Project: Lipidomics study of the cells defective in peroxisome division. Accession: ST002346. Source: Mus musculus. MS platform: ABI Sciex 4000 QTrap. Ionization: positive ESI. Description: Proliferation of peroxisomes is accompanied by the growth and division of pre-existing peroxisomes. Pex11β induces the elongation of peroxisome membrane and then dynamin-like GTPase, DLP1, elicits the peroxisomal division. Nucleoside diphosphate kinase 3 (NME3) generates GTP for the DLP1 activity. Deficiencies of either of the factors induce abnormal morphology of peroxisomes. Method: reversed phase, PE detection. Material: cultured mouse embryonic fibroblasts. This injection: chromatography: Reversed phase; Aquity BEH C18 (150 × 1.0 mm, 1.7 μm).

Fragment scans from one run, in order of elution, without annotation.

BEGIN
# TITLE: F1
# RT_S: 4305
#peak_mz|I(rel)
554.50|100
1024.20|50
END

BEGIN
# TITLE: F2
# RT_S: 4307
#peak_mz|I(rel)
434.33|100
452.50|100
434.80|50
435.00|50
435.20|50
435.45|50
436.60|50
448.00|50
449.70|50
451.20|50
452.30|50
689.30|50
END

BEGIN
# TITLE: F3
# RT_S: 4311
#peak_mz|I(rel)
467.80|100
500.50|100
END

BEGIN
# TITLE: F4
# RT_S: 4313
#peak_mz|I(rel)
437.50|100
556.40|100
933.20|100
END

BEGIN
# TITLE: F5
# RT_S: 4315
#peak_mz|I(rel)
434.73|100
435.40|100
434.00|50
434.40|50
435.15|50
436.50|50
452.20|50
543.00|50
1040.30|50
END

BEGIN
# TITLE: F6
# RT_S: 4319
#peak_mz|I(rel)
454.33|100
453.80|50
468.60|50
END

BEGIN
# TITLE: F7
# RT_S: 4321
#peak_mz|I(rel)
628.70|100
END

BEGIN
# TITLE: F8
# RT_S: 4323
#peak_mz|I(rel)
434.70|100
452.30|60
434.97|40
434.00|20
434.30|20
435.30|20
436.90|20
451.40|20
451.90|20
452.55|20
477.80|20
703.60|20
END

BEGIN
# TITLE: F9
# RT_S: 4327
#peak_mz|I(rel)
454.20|100
454.60|100
478.00|100
513.40|100
535.30|100
705.80|100
END

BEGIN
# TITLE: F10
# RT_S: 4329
#peak_mz|I(rel)
409.80|100
437.80|100
460.00|50
527.80|50
545.10|50
545.90|50
637.90|50
669.40|50
END

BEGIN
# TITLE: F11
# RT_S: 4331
#peak_mz|I(rel)
435.20|100
433.90|67
434.80|67
451.33|67
587.30|67
434.35|33
435.80|33
448.70|33
451.00|33
454.10|33
457.80|33
END

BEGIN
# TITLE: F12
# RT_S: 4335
#peak_mz|I(rel)
455.15|100
617.40|100
775.30|100
1158.90|100
END
